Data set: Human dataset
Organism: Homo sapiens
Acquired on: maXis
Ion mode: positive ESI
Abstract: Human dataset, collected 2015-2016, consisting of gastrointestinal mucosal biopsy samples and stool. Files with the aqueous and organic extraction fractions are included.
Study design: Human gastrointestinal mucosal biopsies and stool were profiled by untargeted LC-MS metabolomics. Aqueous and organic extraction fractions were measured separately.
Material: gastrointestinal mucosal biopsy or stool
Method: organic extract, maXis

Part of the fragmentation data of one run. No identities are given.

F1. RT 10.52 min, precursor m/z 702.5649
184.0806,100%
339.3003,36%
313.2837,32%
563.5579,23%
279.2776,10%
340.3038,9%
149.1383,7%
185.0849,7%
393.1885,6%
436.3300,5%
266.2912,5%
155.0167,5%
265.2613,5%
561.5352,5%
311.2670,5%
390.2892,5%
364.2744,5%
121.1108,4%

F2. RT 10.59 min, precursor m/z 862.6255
264.2704,100%
520.5089,39%
265.2720,34%
184.0750,33%
605.5526,30%
521.5122,18%
283.0209,17%
282.2823,16%
252.2696,15%
502.4969,15%
682.5586,12%
606.5471,12%
603.5368,9%
341.3050,7%
503.4941,7%
683.5630,6%
684.5594,6%
283.2777,5%

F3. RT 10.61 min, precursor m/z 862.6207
264.2702,100%
520.5087,44%
605.5489,37%
184.0750,33%
282.2778,18%
606.5497,15%
265.2732,14%
683.5654,13%
521.5058,13%
283.0198,12%
502.4969,12%
603.5309,11%
252.2686,10%
490.4948,9%
520.5820,8%
256.2647,8%
604.5268,7%
283.2806,7%

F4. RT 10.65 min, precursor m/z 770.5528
184.0666,100%
711.4941,11%
146.9763,10%
770.5615,9%
627.5010,9%
629.5239,8%
630.5222,7%
341.2895,6%
339.2741,5%
633.5598,5%
194.9967,4%
185.0688,4%
566.5216,4%
565.5274,4%
712.4886,3%
628.5048,3%
768.5344,3%
161.1248,3%

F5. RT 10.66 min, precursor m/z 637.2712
637.2711,100%
449.1258,31%
581.2105,19%
184.0644,13%
450.1261,11%
453.4085,10%
155.0045,7%
271.1923,5%
241.0853,4%
147.1120,4%
215.1328,4%
283.0933,4%
239.0339,4%
393.0767,4%
253.1865,4%
295.1021,3%
454.4085,3%
264.2563,3%

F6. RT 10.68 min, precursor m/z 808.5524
184.0686,100%
146.9783,52%
808.5532,38%
625.4927,32%
749.4810,22%
750.4833,15%
626.4957,13%
603.5111,13%
604.5167,6%
751.4881,4%
627.4998,4%
124.9971,3%
465.2197,3%
147.9829,3%
605.5198,2%
185.0714,2%
109.0977,2%
625.5715,1%

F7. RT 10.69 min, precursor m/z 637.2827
637.2829,100%
184.0697,73%
453.4142,56%
449.1334,52%
581.2252,37%
271.1991,25%
450.1357,20%
583.9580,19%
393.0750,17%
123.1179,16%
283.1046,16%
323.2079,16%
258.8069,16%
97.9775,16%
106.0444,16%
378.3791,16%
138.0486,15%
238.1568,15%

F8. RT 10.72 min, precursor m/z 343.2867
184.0754,100%
264.2676,51%
125.0018,22%
265.2735,18%
104.1085,10%
185.0776,8%
282.8506,8%
105.0679,7%
280.1758,7%
166.1287,7%
184.1205,7%
198.2226,6%
170.1625,6%
164.9855,6%
102.8689,6%
137.1046,6%
141.1655,6%
109.1264,6%

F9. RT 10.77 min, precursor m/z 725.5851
542.5123,100%
666.5095,78%
725.5871,40%
543.5165,33%
146.9898,31%
667.5126,28%
184.0823,12%
668.5142,9%
337.2884,9%
339.3028,8%
544.5177,5%
502.5165,5%
185.0861,3%
520.5312,3%
340.3052,2%
392.3099,2%
338.2923,2%
280.2745,2%

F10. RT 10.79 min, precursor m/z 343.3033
184.0833,100%
264.2827,54%
125.0074,29%
265.2860,14%
185.0857,6%
166.0724,5%
186.0897,5%
256.2779,4%
98.9889,3%
257.2812,2%
93.0741,2%
149.1440,2%
184.0102,2%
108.9197,2%
208.2142,2%
287.0143,2%
225.1236,2%
104.0667,2%

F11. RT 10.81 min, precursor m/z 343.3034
184.0836,100%
264.2822,63%
125.0075,29%
265.2844,14%
185.0869,5%
256.2763,4%
98.9913,4%
257.2808,3%
166.0728,3%
186.0860,3%
127.0117,3%
107.0922,2%
109.1107,2%
121.1087,2%
105.0403,2%
126.0123,2%
86.1104,2%
236.2509,2%

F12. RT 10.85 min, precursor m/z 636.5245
184.0849,100%
636.5244,36%
104.1130,28%
619.5244,12%
453.4530,10%
618.5225,9%
265.2834,7%
454.4454,7%
185.0851,6%
258.1218,6%
155.1139,5%
369.7642,5%
109.0734,5%
338.0352,5%
388.2256,5%
101.0653,5%
375.2119,4%
105.1213,4%

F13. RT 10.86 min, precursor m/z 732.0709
184.0838,100%
339.3055,20%
521.2888,11%
337.2916,10%
185.0877,6%
523.2853,6%
591.5621,6%
340.3089,5%
338.2906,5%
522.2870,4%
590.5811,4%
104.1142,4%
502.5219,4%
520.5331,4%
308.3075,3%
390.2943,3%
341.3125,3%
589.5817,3%

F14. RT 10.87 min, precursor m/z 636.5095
184.0797,100%
636.5085,48%
104.1110,25%
185.0784,13%
618.4903,11%
105.1110,10%
125.0012,8%
258.1192,7%
240.2796,6%
299.9810,6%
380.7750,6%
243.1413,6%
454.4277,6%
198.0898,6%
141.1261,5%
581.2379,5%
147.1202,5%
207.1063,5%

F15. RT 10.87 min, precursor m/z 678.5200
184.0789,100%
678.5185,12%
185.0850,10%
186.0821,5%
292.3084,3%
313.2844,3%
184.0238,3%
131.0068,3%
125.0055,3%
153.1062,3%
128.9830,2%
172.8815,2%
99.1178,2%
262.0619,2%
228.0438,2%
364.2673,2%
138.8354,2%
443.2489,2%

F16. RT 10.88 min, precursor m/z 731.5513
184.0788,100%
339.2971,29%
337.2821,22%
340.3009,12%
338.2845,11%
390.2868,9%
392.3021,9%
521.2746,8%
591.5467,6%
523.2711,5%
125.0036,5%
307.3071,5%
185.0840,4%
588.5568,4%
589.5707,4%
587.5519,4%
462.7884,4%
135.1212,4%

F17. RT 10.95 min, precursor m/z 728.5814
339.3003,100%
337.2867,74%
542.5092,63%
666.5051,52%
184.0810,37%
543.5117,34%
667.5060,31%
726.5822,27%
725.5803,25%
146.9879,23%
340.3043,23%
338.2894,22%
392.3081,19%
589.5725,16%
587.5562,14%
390.2876,11%
294.3235,10%
544.5121,9%

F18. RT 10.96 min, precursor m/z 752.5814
184.0812,100%
361.2857,17%
185.0834,14%
392.3051,6%
307.3093,5%
393.3072,4%
125.0051,3%
611.5540,3%
294.3231,3%
613.5769,3%
146.9885,3%
186.0885,3%
363.3007,2%
197.1261,2%
578.5303,2%
147.1241,2%
157.1078,2%
749.6356,2%

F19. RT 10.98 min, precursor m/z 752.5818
184.0809,100%
361.2866,28%
185.0838,13%
362.2891,8%
363.3041,7%
307.3054,6%
392.3048,6%
203.1859,5%
749.6477,4%
613.5753,4%
121.1068,4%
125.0049,4%
339.2980,3%
294.3238,3%
105.0760,3%
147.1219,3%
269.2350,2%
330.2968,2%

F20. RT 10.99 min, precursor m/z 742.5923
184.0810,100%
603.5529,36%
604.5578,13%
683.5184,11%
146.9877,7%
742.5949,6%
605.5665,5%
601.5388,5%
125.0057,5%
537.5430,4%
185.0850,4%
538.5430,3%
684.5273,3%
602.5383,3%
265.2592,3%
306.2919,3%
95.0897,2%
123.1235,2%

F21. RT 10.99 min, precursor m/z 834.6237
184.0809,100%
146.9875,64%
834.6228,55%
651.5509,46%
775.5460,26%
652.5579,20%
776.6274,15%
185.0846,14%
653.5600,14%
776.5528,13%
575.5195,13%
630.5732,13%
629.5706,12%
649.5375,12%
147.9930,12%
652.6226,11%
773.5277,11%
775.6312,11%

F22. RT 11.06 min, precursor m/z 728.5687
184.0777,100%
339.2951,25%
337.2792,22%
185.0807,8%
340.2973,8%
338.2823,8%
542.4985,6%
294.3210,5%
146.9844,5%
392.2985,5%
667.4973,5%
666.4914,4%
587.5502,4%
589.5663,4%
725.5625,4%
726.5620,4%
390.2821,3%
307.3036,3%

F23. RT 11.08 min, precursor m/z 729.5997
184.0792,100%
339.2971,23%
337.2827,16%
185.0817,7%
338.2856,7%
340.3006,5%
390.2850,4%
146.9861,4%
544.5161,4%
668.5114,3%
392.3007,3%
589.5699,3%
729.6015,3%
667.5034,3%
307.3086,3%
308.3031,2%
543.5070,2%
125.0028,2%

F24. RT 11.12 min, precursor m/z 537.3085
537.3071,100%
188.0296,4%
386.7814,4%
112.0755,3%
332.1852,3%
391.9037,3%
155.0490,3%
184.0750,3%
282.2803,3%
395.0858,3%
264.2691,3%
283.2809,3%
361.2067,3%
197.0733,3%
250.2532,3%
371.7700,3%
514.5165,3%
163.1517,3%

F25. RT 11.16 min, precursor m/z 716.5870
264.2779,100%
184.0811,94%
518.5096,20%
265.2810,19%
252.2782,16%
282.2881,15%
519.5115,13%
536.5195,10%
520.5197,8%
577.5368,7%
698.5715,6%
272.2679,6%
537.5220,6%
506.5090,5%
266.2865,5%
339.3009,4%
125.0058,4%
699.5811,4%

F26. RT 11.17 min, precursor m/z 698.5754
184.0804,100%
339.3016,22%
264.2790,20%
313.2874,12%
125.0041,8%
518.5134,6%
308.3020,6%
185.0795,6%
265.2769,6%
622.0480,6%
282.2893,5%
390.2733,4%
188.8601,4%
70.9948,3%
210.2494,3%
241.1729,3%
161.1399,3%
125.1347,3%

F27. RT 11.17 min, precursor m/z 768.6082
184.0803,100%
146.9881,34%
709.5355,26%
768.6066,25%
710.5341,21%
629.5646,10%
563.5545,10%
628.5557,9%
627.5495,8%
711.5436,7%
707.5110,7%
185.0834,5%
585.5306,5%
564.5651,5%
341.3200,5%
625.5308,5%
766.5900,5%
359.2704,4%

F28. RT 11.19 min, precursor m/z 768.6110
184.0816,100%
146.9885,45%
709.5379,37%
768.6125,30%
710.5444,19%
563.5588,15%
585.5400,14%
341.3149,10%
711.5461,9%
629.5715,8%
337.2861,8%
564.5605,8%
707.5228,7%
625.5391,7%
111.1215,6%
185.0838,6%
565.5660,5%
133.1087,5%

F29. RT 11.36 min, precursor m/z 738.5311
184.0809,100%
597.5070,38%
556.5223,22%
601.5395,18%
598.5110,14%
557.5234,14%
185.0834,14%
311.2676,12%
683.5194,12%
681.5213,11%
146.9859,10%
237.2307,10%
680.5189,10%
95.0885,9%
599.5169,8%
135.1252,8%
735.5900,7%
330.2863,7%

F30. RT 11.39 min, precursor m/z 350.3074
184.0799,100%
264.2776,50%
125.0078,31%
98.9876,17%
265.2821,16%
185.0824,15%
185.1203,12%
97.0694,12%
148.0950,10%
247.1743,10%
305.2608,10%
187.1271,10%
97.0909,9%
285.2886,9%
114.0324,9%
141.9315,9%
122.9874,9%
295.1561,9%

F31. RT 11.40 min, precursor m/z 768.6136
184.0822,100%
709.5393,84%
768.6171,51%
146.9893,46%
710.5428,27%
563.5607,24%
711.5465,17%
585.5455,16%
564.5651,16%
337.2886,9%
629.5721,9%
586.5495,7%
627.5569,7%
111.1228,7%
185.0831,6%
628.5627,6%
135.1229,6%
307.3120,5%

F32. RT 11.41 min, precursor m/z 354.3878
354.3875,100%
184.0821,49%
284.3068,36%
264.2791,13%
125.0043,9%
285.3110,8%
284.3479,6%
286.3179,5%
158.1622,5%
265.2822,4%
109.1104,4%
147.1248,4%
102.0950,4%
180.1996,3%
252.2357,3%
185.0849,3%
121.1104,3%
186.0880,3%

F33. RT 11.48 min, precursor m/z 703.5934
184.0805,100%
264.2773,26%
265.2813,10%
185.0824,6%
520.5233,5%
282.2883,5%
339.3007,3%
252.2778,3%
125.0048,3%
521.5247,2%
502.5157,2%
313.2835,2%
283.2910,2%
683.5820,2%
563.5492,2%
682.5801,1%
253.2806,1%
266.2852,1%

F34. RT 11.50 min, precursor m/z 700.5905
264.2777,100%
184.0802,88%
265.2808,21%
520.5219,16%
282.2879,14%
252.2787,11%
502.5094,7%
339.2974,7%
682.5787,6%
521.5255,5%
125.0042,4%
313.2830,4%
490.5145,3%
683.5854,3%
266.2843,3%
283.2897,3%
185.0826,3%
503.5155,3%

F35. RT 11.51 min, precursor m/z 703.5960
184.0812,100%
264.2784,35%
265.2816,10%
185.0839,7%
282.2886,6%
520.5255,5%
252.2773,5%
339.3009,3%
125.0056,3%
521.5275,3%
283.2932,2%
682.5834,2%
683.5883,2%
253.2804,2%
313.2862,2%
266.2872,1%
490.5180,1%
502.5128,1%

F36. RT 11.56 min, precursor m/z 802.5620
184.0814,100%
619.4895,86%
146.9886,72%
802.5592,70%
743.4851,53%
620.4949,38%
597.5035,23%
744.4902,21%
185.0838,15%
621.4974,11%
313.2829,9%
745.4949,7%
659.6188,6%
598.5129,6%
660.6205,6%
487.2399,5%
147.9875,5%
800.6234,4%

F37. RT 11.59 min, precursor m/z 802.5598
184.0807,100%
619.4883,63%
146.9881,48%
743.4836,46%
802.5595,40%
620.4919,26%
744.4894,18%
597.5056,14%
621.4962,6%
313.2862,6%
185.0833,6%
659.6171,5%
598.5125,5%
745.4882,4%
487.2344,4%
239.2459,3%
311.2719,3%
800.6379,2%

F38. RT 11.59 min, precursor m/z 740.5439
599.5221,100%
184.0806,67%
601.5327,42%
600.5243,37%
603.5532,32%
597.5025,23%
602.5381,21%
263.2462,20%
683.5176,18%
306.2888,11%
598.5104,10%
314.2858,9%
313.2835,8%
123.1223,8%
245.2336,8%
95.0895,8%
146.9878,8%
337.2880,7%

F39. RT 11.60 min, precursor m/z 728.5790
184.0803,100%
339.3016,42%
337.2848,33%
340.3036,13%
294.3290,9%
392.3072,8%
390.2910,6%
338.2894,6%
587.5554,6%
589.5696,6%
185.0833,6%
125.0059,5%
585.5014,5%
308.3138,5%
109.1062,5%
295.3249,5%
264.2749,4%
247.2520,4%

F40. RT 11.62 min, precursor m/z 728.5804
184.0808,100%
339.3003,56%
337.2845,33%
340.3020,18%
589.5750,15%
338.2878,13%
185.0856,10%
543.5056,8%
392.3087,7%
306.2940,6%
265.2585,6%
585.5071,6%
587.5564,6%
390.2884,6%
726.5812,6%
307.3116,6%
305.2892,5%
588.5571,5%

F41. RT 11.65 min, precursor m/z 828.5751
184.0810,100%
645.5027,49%
828.5729,43%
769.4989,39%
146.9874,37%
646.5057,23%
770.5013,13%
623.5226,11%
771.5060,11%
647.5109,9%
185.0871,6%
337.2855,6%
186.0842,5%
624.5230,5%
489.2567,4%
125.0054,4%
283.0268,3%
203.1890,3%

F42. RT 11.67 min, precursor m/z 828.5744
184.0807,100%
645.5032,66%
828.5741,51%
146.9876,47%
769.4968,37%
646.5071,36%
770.5002,21%
623.5196,14%
337.2848,8%
624.5201,8%
647.5069,6%
203.1852,5%
771.5010,5%
125.0058,4%
465.2552,4%
625.5325,4%
361.2832,3%
646.5831,3%

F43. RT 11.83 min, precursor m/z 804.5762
184.0810,100%
146.9884,22%
621.5024,14%
804.5717,11%
745.5013,9%
622.5064,6%
185.0837,5%
746.5015,5%
599.5207,5%
125.0063,2%
623.5117,2%
600.5233,2%
465.2525,1%

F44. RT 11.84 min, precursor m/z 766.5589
184.0803,100%
146.9878,39%
623.5207,20%
709.5343,18%
583.4853,16%
766.5634,15%
627.5540,11%
707.4809,10%
584.4878,9%
624.5277,9%
708.4845,8%
164.0151,8%
185.0816,8%
563.5545,7%
561.5051,6%
710.5375,6%
585.5345,6%
628.5579,5%

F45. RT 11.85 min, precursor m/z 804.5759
184.0814,100%
146.9881,19%
621.5056,15%
804.5743,13%
745.4996,11%
622.5059,8%
185.0832,5%
599.5200,5%
746.5021,5%
125.0050,4%
600.5271,3%
623.5198,2%
747.5059,2%
465.2553,1%
625.5356,1%
502.3505,1%

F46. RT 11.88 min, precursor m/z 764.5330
184.0779,100%
623.5117,68%
624.5146,30%
185.0797,10%
146.9857,10%
625.5178,9%
761.5999,6%
145.1043,5%
561.4941,5%
313.2771,5%
709.5268,5%
583.4764,5%
109.1047,4%
707.4692,4%
354.2875,3%
584.4827,3%
131.0886,3%
239.2436,3%

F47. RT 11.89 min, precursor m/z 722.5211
184.0779,100%
359.2641,19%
185.0814,12%
578.5319,6%
360.2669,5%
720.5982,5%
364.2645,4%
131.0905,4%
186.0800,4%
579.5364,3%
328.2682,3%
125.0021,3%
266.2879,3%
117.0718,3%
133.1070,3%
201.1699,3%
583.5125,3%
361.2754,2%

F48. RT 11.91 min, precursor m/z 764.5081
184.0717,100%
623.4915,83%
624.4930,32%
185.0744,15%
625.4977,12%
313.2688,9%
146.9806,8%
354.2729,8%
583.4594,6%
239.2336,5%
709.5044,4%
761.5698,4%
627.5195,3%
159.1176,3%
707.4481,3%
164.0054,3%
125.0000,3%
385.2681,3%

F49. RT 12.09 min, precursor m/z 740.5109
599.4946,100%
313.2702,48%
600.4970,44%
184.0721,21%
314.2729,11%
601.5010,10%
203.1772,9%
239.2346,7%
330.2756,7%
119.0859,5%
133.1000,5%
603.5256,5%
361.2684,5%
105.0696,4%
367.2790,3%
109.1012,3%
282.2759,3%
95.0860,3%

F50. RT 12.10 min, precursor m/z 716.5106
575.4950,100%
576.4981,36%
577.5043,14%
184.0714,10%
306.2734,6%
239.2344,5%
263.2335,5%
337.2692,4%
109.1020,4%
313.2709,3%
123.1167,3%
578.5093,3%
137.1318,3%
95.0852,2%
264.2374,2%
339.2813,2%
135.1179,2%
575.5764,2%

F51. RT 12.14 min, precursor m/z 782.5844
184.0814,100%
185.0812,37%
782.5812,27%
125.0037,12%
186.0816,5%
496.3456,2%
104.1105,2%
166.0661,1%
98.9873,1%

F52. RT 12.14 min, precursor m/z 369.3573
147.1203,100%
161.1358,75%
135.1202,40%
369.3559,33%
175.1521,33%
133.1048,32%
109.1044,29%
105.0729,26%
107.0891,24%
119.0889,23%
149.1359,22%
121.1039,19%
145.1045,16%
201.1688,15%
95.0887,15%
215.1832,15%
123.1198,14%
243.2171,13%

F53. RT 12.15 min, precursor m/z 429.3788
165.0949,100%
163.1150,20%
177.0952,16%
205.1257,16%
191.1102,16%
149.0995,13%
429.3778,12%
219.1432,11%
166.0984,8%
175.1152,6%
137.0992,6%
135.0833,6%
233.1575,5%
201.1311,5%
187.1138,5%
177.1295,4%
173.1357,4%
159.1199,4%

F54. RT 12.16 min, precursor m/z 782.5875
184.0827,100%
185.0823,47%
782.5859,29%
125.0045,14%
186.0831,6%
496.3486,3%
166.0675,2%
104.1108,2%
98.9877,2%

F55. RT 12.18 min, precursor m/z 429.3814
165.0957,100%
191.1112,37%
177.0952,32%
205.1254,27%
163.1162,25%
149.0993,24%
219.1437,19%
201.1315,18%
166.0996,17%
429.3794,15%
137.1000,12%
233.1627,11%
187.1175,11%
135.0837,11%
135.1220,11%
175.1165,10%
190.1055,9%
204.1146,9%

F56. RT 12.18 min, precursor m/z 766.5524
184.0783,100%
625.5303,69%
626.5330,39%
339.2966,37%
627.5381,10%
185.0809,10%
340.2985,9%
203.1836,8%
330.2865,5%
265.2592,5%
133.1055,4%
119.0892,4%
95.0892,4%
135.1207,4%
361.2817,4%
121.1066,4%
105.0748,3%
171.1236,3%

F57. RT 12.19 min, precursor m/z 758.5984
184.0851,100%
185.0847,43%
758.5959,28%
125.0061,15%
186.0856,5%
496.3552,2%
104.1123,2%
166.0693,2%
98.9895,2%

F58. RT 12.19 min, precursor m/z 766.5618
184.0808,100%
625.5383,87%
339.3003,45%
626.5409,42%
185.0841,11%
340.3042,9%
203.1880,8%
627.5442,8%
265.2623,7%
330.2905,6%
186.0854,6%
119.0911,5%
95.0897,3%
125.0055,3%
135.1229,3%
121.1073,3%
109.1066,3%
269.2374,3%

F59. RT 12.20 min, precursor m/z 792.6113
184.0803,100%
605.5677,28%
606.5710,17%
185.0837,8%
339.3018,5%
649.5444,4%
352.2939,4%
651.5568,4%
267.2796,3%
607.5750,3%
265.2590,3%
125.0051,3%
792.6074,2%
121.1097,2%
268.2766,2%
109.1034,2%
157.1057,2%
352.3369,2%

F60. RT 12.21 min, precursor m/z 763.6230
184.0821,100%
185.0844,25%
186.0856,11%
760.5992,6%
625.5380,3%
125.0060,2%
761.6016,2%
759.5938,2%
339.3014,1%
